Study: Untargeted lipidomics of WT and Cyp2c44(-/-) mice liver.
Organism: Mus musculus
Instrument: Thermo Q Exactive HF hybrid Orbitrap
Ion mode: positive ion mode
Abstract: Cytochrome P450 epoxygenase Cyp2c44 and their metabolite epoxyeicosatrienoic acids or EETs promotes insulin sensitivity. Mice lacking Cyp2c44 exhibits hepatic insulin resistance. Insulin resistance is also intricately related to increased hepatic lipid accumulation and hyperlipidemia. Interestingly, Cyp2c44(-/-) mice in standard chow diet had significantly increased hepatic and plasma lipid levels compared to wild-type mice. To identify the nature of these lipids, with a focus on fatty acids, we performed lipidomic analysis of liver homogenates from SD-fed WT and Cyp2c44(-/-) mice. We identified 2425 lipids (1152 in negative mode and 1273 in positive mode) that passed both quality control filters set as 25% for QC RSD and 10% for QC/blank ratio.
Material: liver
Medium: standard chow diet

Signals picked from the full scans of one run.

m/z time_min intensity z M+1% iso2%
563.2658 5.80 1.9e6 - - -
538.3865 5.80 1.8e6 - - -
488.3586 5.80 1.1e6 - - -
1019.7046 5.82 5.1e6 - - -
947.6475 5.82 2.3e6 - - -
482.4196 5.82 1.5e6 - - -
583.3246 5.83 7.4e6 1 35 -
618.3620 5.83 7.2e6 1 31 -
814.5250 5.85 3.8e6 1 52 -
604.3618 5.85 3.2e6 1 34 -
313.2738 5.85 2.1e6 - - -
321.2403 5.86 5.9e6 - - -
548.3111 5.86 5.0e6 1 30 -
442.3887 5.86 3.1e6 1 29 -
382.3678 5.86 2.0e6 - - -
339.3259 5.86 2.0e6 - - -
563.3547 5.86 1.6e6 - - -
425.3624 5.86 1.6e6 - - -
443.2554 5.88 8.9e6 - - -
452.4209 5.88 4.9e6 1 28 -
658.4069 5.88 4.8e6 - - -
770.4597 5.88 4.1e6 1 46 -
386.3628 5.88 2.2e6 - - -
664.4195 5.88 1.9e6 - - -
716.4506 5.88 1.4e6 1 52 -
448.3493 5.88 1.4e6 - - -
461.2872 5.89 1.2e7 1 30 -
456.3319 5.89 7.2e6 1 28 -
491.3705 5.89 6.0e6 1 32 -
439.3779 5.89 5.1e6 1 26 -
574.3869 5.89 3.6e6 1 48 -
251.0468 5.89 3.3e6 - - -
486.4151 5.89 3.1e6 1 34 -
558.3527 5.89 3.1e6 - - -
512.4301 5.89 3.1e6 1 28 -
477.2614 5.89 2.7e6 1 36 -
476.3160 5.89 2.4e6 - - -
414.3576 5.89 2.3e6 - - -
526.3867 5.89 2.2e6 - - -
405.2993 5.89 2.1e6 - - -
392.2280 5.89 1.9e6 - - -
368.2595 5.89 1.7e6 - - -
578.3792 5.89 1.6e6 - - -
369.1522 5.89 1.5e6 - - -
610.3355 5.89 1.5e6 - - -
346.2774 5.89 1.5e6 - - -
592.3969 5.89 1.4e6 - - -
348.2016 5.89 1.4e6 - - -
469.3884 5.89 1.3e6 - - -
484.3990 5.89 1.3e6 - - -
960.5453 5.89 1.3e6 1 49 -
586.4682 5.89 1.2e6 - - -
580.3995 5.89 1.1e6 - - -
489.3552 5.89 1.1e6 - - -
440.3135 5.90 1.1e7 1 25 -
556.3979 5.90 8.4e6 1 27 12
608.3927 5.90 4.2e6 1 41 -
694.4661 5.90 3.0e6 1 44 -
477.3339 5.90 2.9e6 - - -
517.3857 5.90 2.7e6 1 27 -
339.1416 5.90 2.2e6 - - -
385.1834 5.90 2.0e6 - - -
535.3966 5.90 1.8e6 - - -
349.2724 5.90 1.8e6 - - -
441.2093 5.90 1.7e6 - - -
312.3626 5.90 1.6e6 - - -
383.1676 5.90 1.5e6 - - -
371.2559 5.90 1.4e6 - - -
355.1731 5.90 1.4e6 - - -
419.3136 5.90 1.4e6 - - -
317.2476 5.90 1.4e6 - - -
876.5294 5.90 1.2e6 - - -
561.4132 5.90 1.2e6 - - -
343.1733 5.90 1.2e6 - - -
739.5308 5.90 1.2e6 1 60 -
383.2046 5.90 1.2e6 - - -
489.3913 5.90 1.2e6 - - -
435.3451 5.90 1.2e6 - - -
357.1522 5.90 1.2e6 - - -
591.4248 5.90 1.2e6 - - -
283.1153 5.90 1.2e6 - - -
407.3517 5.90 1.1e6 - - -
355.2839 5.91 1.1e7 - - -
731.5448 5.91 8.5e6 1 47 -
934.5312 5.91 8.1e6 1 50 -
263.2371 5.91 4.3e6 - - -
413.1851 5.91 3.8e6 - - -
692.4509 5.91 3.1e6 1 36 -
353.1573 5.91 2.9e6 - - -
296.2586 5.91 2.8e6 - - -
397.1833 5.91 2.7e6 - - -
433.3652 5.91 2.6e6 - - -
341.1574 5.91 2.6e6 - - -
295.1154 5.91 2.5e6 - - -
455.2255 5.91 2.0e6 - - -
425.2147 5.91 1.9e6 - - -
381.1884 5.91 1.9e6 - - -
399.1992 5.91 1.9e6 - - -
411.1990 5.91 1.7e6 - - -
463.3394 5.91 1.6e6 - - -
367.1730 5.91 1.6e6 - - -
505.3863 5.91 1.5e6 - - -
415.1939 5.91 1.5e6 - - -
309.1310 5.91 1.4e6 - - -
439.2300 5.91 1.4e6 - - -
575.4293 5.91 1.3e6 - - -
453.2094 5.91 1.3e6 - - -
297.1311 5.91 1.3e6 - - -
699.3726 5.91 1.3e6 - - -
329.1574 5.91 1.2e6 - - -
499.2506 5.91 1.2e6 - - -
515.2995 5.91 1.2e6 - - -
507.4029 5.91 1.2e6 - - -
369.1890 5.91 1.2e6 - - -
395.1678 5.91 1.1e6 - - -
483.2556 5.91 1.1e6 - - -
337.1623 5.91 1.1e6 - - -
504.4050 5.93 2.9e6 - - -
716.3990 5.93 2.1e6 1 37 -
217.0182 5.93 1.9e6 - - -
497.2386 5.93 1.8e6 - - -
386.3264 5.93 1.8e6 - - -
630.3776 5.93 1.5e6 - - -
666.4356 5.95 4.5e6 1 39 -
393.3728 5.95 3.6e6 - - -
511.3178 5.95 2.9e6 - - -
411.3831 5.95 2.2e6 - - -
475.2613 5.95 2.2e6 - - -
561.3340 5.96 3.9e6 - - -
285.2215 5.96 1.7e6 - - -
470.3470 5.96 1.2e6 - - -
475.3031 5.96 1.1e6 - - -
391.2033 5.98 1.0e7 1 23 -
536.3346 5.98 6.1e6 - - -
408.2306 5.98 3.6e6 1 27 -
658.3663 6.00 4.6e6 1 36 -
446.3991 6.00 3.0e6 - - -
495.4629 6.00 1.9e6 - - -
782.4841 6.00 1.6e6 1 39 -
351.3260 6.01 7.7e6 1 28 -
466.3296 6.01 4.6e6 1 27 -
589.3711 6.01 1.7e6 1 33 -
587.3494 6.03 3.0e6 - - -
584.4164 6.03 2.4e6 1 34 -
565.3680 6.03 2.3e6 - - -
513.3188 6.03 1.7e6 - - -
369.3841 6.03 1.6e6 - - -
426.3940 6.05 7.2e6 1 28 -
672.4225 6.06 5.5e6 1 34 -
537.3330 6.06 4.9e6 1 29 -
408.3946 6.06 1.5e6 - - -
404.2852 6.07 5.4e6 - - -
453.2975 6.07 5.2e6 - - -
534.3903 6.07 4.0e6 - - -
489.3176 6.07 2.5e6 - - -
422.4104 6.07 1.7e6 - - -
728.4148 6.07 1.5e6 - - -
494.3239 6.09 1.1e7 1 31 -
322.2716 6.09 9.2e6 1 23 -
878.5414 6.09 7.7e6 1 50 -
706.4300 6.09 7.7e6 1 40 -
464.3132 6.09 7.5e6 1 28 -
536.3700 6.09 7.1e6 1 35 -
644.3932 6.09 6.0e6 1 34 -
515.3514 6.09 5.4e6 1 28 -
398.3260 6.09 4.7e6 - - -
478.3887 6.09 4.3e6 1 33 -
995.5537 6.09 4.0e6 1 48 -
828.5027 6.09 3.8e6 1 42 -
497.3421 6.09 3.5e6 1 40 -
526.4457 6.09 2.9e6 1 40 -
522.3547 6.09 2.9e6 - - -
510.3570 6.09 2.6e6 - - -
442.3309 6.09 2.6e6 - - -
438.3926 6.09 2.6e6 - - -
656.3931 6.09 2.5e6 - - -
936.5477 6.09 2.3e6 1 47 -
694.4296 6.09 2.3e6 1 50 -
510.3195 6.09 2.2e6 - - -
484.3638 6.09 1.9e6 - - -
321.2404 6.09 1.9e6 - - -
438.2976 6.09 1.8e6 - - -
620.3601 6.09 1.8e6 - - -
623.3784 6.09 1.7e6 - - -
380.3150 6.09 1.7e6 - - -
768.4687 6.09 1.7e6 - - -
441.3933 6.09 1.6e6 - - -
514.4094 6.09 1.5e6 - - -
594.3775 6.09 1.3e6 - - -
718.4309 6.09 1.2e6 - - -
509.3808 6.09 1.2e6 - - -
680.4146 6.09 1.2e6 - - -
952.5028 6.10 5.9e6 1 51 17
1047.7356 6.10 5.8e6 1 57 15
740.4356 6.10 5.6e6 1 33 -
328.2844 6.10 4.9e6 - - -
910.5311 6.10 4.8e6 1 54 -
892.4839 6.10 4.5e6 1 45 -
860.4923 6.10 4.4e6 1 57 -
524.5943 6.10 2.9e6 - - -
454.2923 6.10 2.4e6 - - -
638.4026 6.10 2.4e6 - - -
918.4940 6.10 2.3e6 - - -
336.2019 6.10 1.7e6 - - -
376.2331 6.10 1.7e6 - - -
652.4177 6.10 1.6e6 - - -
542.4054 6.10 1.6e6 - - -
467.2962 6.10 1.6e6 - - -
372.2935 6.10 1.5e6 - - -
920.5092 6.10 1.2e6 - - -
708.4177 6.10 1.2e6 - - -
720.4456 6.10 1.1e6 - - -
482.3239 6.11 6.5e6 - - -
732.4462 6.11 5.4e6 1 46 -
490.3283 6.11 5.0e6 1 34 -
726.4203 6.11 4.3e6 1 40 -
660.4240 6.11 3.5e6 - - -
924.4734 6.11 3.1e6 1 57 -
682.4068 6.11 1.9e6 - - -
351.2292 6.11 1.9e6 - - -
1026.5397 6.11 1.6e6 - - -
810.4934 6.11 1.5e6 - - -
367.2032 6.11 1.3e6 - - -
329.2475 6.11 1.3e6 - - -
638.3680 6.11 1.2e6 - - -
422.3261 6.12 9.1e6 - - -
994.5503 6.12 7.6e6 - - -
966.5193 6.12 7.5e6 1 56 -
452.3136 6.12 7.0e6 1 29 -
444.4043 6.12 6.5e6 1 26 -
381.2982 6.12 5.6e6 - - -
284.2583 6.12 5.2e6 - - -
381.3358 6.12 5.0e6 1 25 -
286.2296 6.12 4.7e6 - - -
664.4195 6.12 4.6e6 1 33 -
874.5947 6.12 4.4e6 1 56 -
496.3751 6.12 3.5e6 1 37 -
521.4074 6.12 3.1e6 - - -
527.3567 6.12 3.0e6 - - -
564.3657 6.12 2.9e6 - - -
962.5602 6.12 2.9e6 1 57 -
480.3072 6.12 2.8e6 1 38 -
391.2032 6.12 2.7e6 - - -
334.1862 6.12 2.6e6 - - -
654.4001 6.12 2.4e6 - - -
500.4300 6.12 2.3e6 1 42 -
880.5507 6.12 2.2e6 - - -
676.3850 6.12 2.1e6 - - -
884.5306 6.12 2.0e6 1 45 -
650.4044 6.12 2.0e6 1 44 -
862.5490 6.12 1.8e6 1 54 -
580.3613 6.12 1.8e6 - - -
376.3418 6.12 1.7e6 - - -
570.4744 6.12 1.7e6 - - -
634.3713 6.12 1.6e6 - - -
514.4452 6.12 1.6e6 - - -
826.4862 6.12 1.5e6 - - -
528.4262 6.12 1.5e6 - - -
714.3991 6.12 1.5e6 - - -
481.4256 6.12 1.4e6 - - -
847.5554 6.12 1.4e6 - - -
758.5723 6.12 1.3e6 - - -
488.3955 6.12 1.3e6 - - -
612.4854 6.12 1.3e6 - - -
626.4996 6.12 1.3e6 - - -
708.4813 6.12 1.2e6 - - -
530.4205 6.12 1.2e6 - - -
984.4933 6.12 1.2e6 - - -
628.5159 6.12 1.1e6 - - -
572.4547 6.12 1.1e6 - - -
303.2318 6.13 1.1e7 1 25 -
870.5510 6.13 9.5e6 1 53 -
494.3603 6.13 8.3e6 1 32 -
428.3164 6.13 7.1e6 - - -
285.2214 6.13 5.2e6 - - -
852.5408 6.13 3.5e6 - - -
924.5234 6.13 3.5e6 1 46 -
868.5348 6.13 3.4e6 1 59 -
676.4547 6.13 3.4e6 1 38 -
678.4351 6.13 3.2e6 1 46 -
854.5563 6.13 3.2e6 1 46 -
600.4016 6.13 2.3e6 - - -
876.5317 6.13 2.3e6 1 47 -
886.5486 6.13 2.3e6 1 59 -
894.5424 6.13 2.2e6 1 47 -
848.5664 6.13 2.0e6 1 54 -
892.5317 6.13 2.0e6 - - -
746.4614 6.13 1.9e6 - - -
554.1753 6.13 1.9e6 - - -
345.2790 6.13 1.8e6 - - -
518.3216 6.13 1.8e6 - - -
690.3979 6.13 1.7e6 - - -
1016.5325 6.13 1.6e6 - - -
662.4040 6.13 1.6e6 - - -
409.3678 6.13 1.5e6 - - -
926.5358 6.13 1.5e6 - - -
676.4194 6.13 1.5e6 - - -
668.4141 6.13 1.5e6 - - -
844.5391 6.13 1.5e6 1 56 -
591.3846 6.13 1.4e6 - - -
928.5578 6.13 1.4e6 - - -
468.4403 6.13 1.4e6 - - -
674.4401 6.13 1.4e6 - - -
760.4756 6.13 1.3e6 - - -
678.4707 6.13 1.3e6 - - -
716.4507 6.13 1.2e6 - - -
554.4779 6.13 1.2e6 - - -
806.5620 6.13 1.1e6 - - -
287.2370 6.15 1.1e7 1 21 -
453.2974 6.15 9.2e6 - - -
365.2663 6.15 7.2e6 - - -
448.3414 6.15 3.0e6 - - -
542.4774 6.15 2.6e6 - - -
519.4023 6.15 1.3e6 - - -
572.3687 6.16 7.2e6 1 32 -
419.2558 6.16 6.0e6 1 36 -
652.4384 6.16 3.7e6 1 39 -
295.1154 6.16 2.4e6 - - -
712.4562 6.16 2.3e6 - - -
339.1417 6.16 2.3e6 - - -
498.3581 6.16 2.1e6 - - -
624.3875 6.16 2.1e6 - - -
547.4335 6.16 1.6e6 - - -
329.1573 6.16 1.5e6 - - -
297.1310 6.16 1.4e6 - - -
399.1996 6.16 1.4e6 - - -
383.1676 6.16 1.3e6 - - -
425.2142 6.16 1.3e6 - - -
413.1776 6.16 1.3e6 - - -
652.3836 6.16 1.3e6 - - -
503.4081 6.16 1.2e6 - - -
441.2096 6.16 1.2e6 - - -
367.1730 6.16 1.2e6 - - -
439.2302 6.16 1.1e6 - - -
688.4528 6.18 3.0e6 1 46 -
900.5242 6.18 2.5e6 1 49 -
283.1152 6.18 1.2e6 - - -
802.5255 6.20 2.4e6 - - -
217.0182 6.20 1.7e6 - - -
853.5438 6.20 1.5e6 - - -
348.2877 6.21 3.8e6 - - -
540.3290 6.21 1.4e6 - - -
642.3925 6.23 9.8e6 1 38 -
326.3056 6.23 6.2e6 1 20 -
405.3341 6.23 5.1e6 - - -
579.3239 6.23 3.3e6 - - -
383.3520 6.23 3.2e6 1 22 -
400.3785 6.23 2.5e6 1 27 -
427.3028 6.23 1.8e6 - - -
498.3786 6.23 1.2e6 - - -
702.4696 6.24 2.8e6 1 42 -
846.5522 6.24 2.7e6 - - -
808.5714 6.24 1.9e6 - - -
341.3052 6.24 1.7e6 - - -
446.3984 6.24 1.6e6 - - -
270.3156 6.24 1.4e6 - - -
572.4884 6.24 1.1e6 - - -
696.4461 6.26 8.3e6 1 35 -
568.4208 6.26 6.9e6 1 43 -
710.4610 6.26 5.9e6 1 39 -
421.3676 6.26 3.3e6 1 28 -
732.4449 6.26 2.0e6 - - -
630.3744 6.27 9.7e6 1 34 -
812.5061 6.27 3.3e6 - - -
646.3493 6.27 1.3e6 - - -
1131.7545 6.28 5.5e6 1 58 -
524.4447 6.28 3.1e6 - - -
492.4038 6.28 2.6e6 - - -
436.3556 6.28 1.6e6 - - -
646.4268 6.28 1.6e6 - - -
808.0365 6.28 1.3e6 - - -
1571.0932 6.30 5.8e6 1 99 45
1069.7148 6.30 5.1e6 1 64 25
718.3983 6.30 3.3e6 1 33 -
261.9288 6.30 2.6e6 - - -
506.3592 6.30 2.4e6 - - -
1058.7205 6.30 2.1e6 1 100 -
261.9377 6.30 1.8e6 - - -
262.1799 6.30 1.7e6 - - -
1320.9002 6.30 1.7e6 2 93 -
582.4243 6.30 1.6e6 - - -
725.5796 6.30 1.5e6 - - -
706.5033 6.32 5.8e6 1 33 -
440.4089 6.32 5.6e6 1 41 -
527.3526 6.32 4.7e6 - - -
1074.1886 6.32 1.1e6 2 89 -
1328.8882 6.32 1.1e6 - - -
816.5399 6.33 9.5e6 1 46 -
422.3990 6.33 7.4e6 1 30 -
828.5403 6.33 6.6e6 1 49 -
322.2739 6.33 4.8e6 - - -
468.4035 6.33 3.8e6 1 37 -
521.4154 6.33 3.6e6 - - -
423.3826 6.33 3.3e6 1 27 -
1060.2221 6.33 1.5e6 - - -
1145.7717 6.35 3.2e6 1 64 -
588.3430 6.35 2.1e6 - - -
462.3685 6.35 1.6e6 - - -
683.5448 6.36 5.7e6 1 54 -
498.4140 6.36 5.4e6 1 32 -
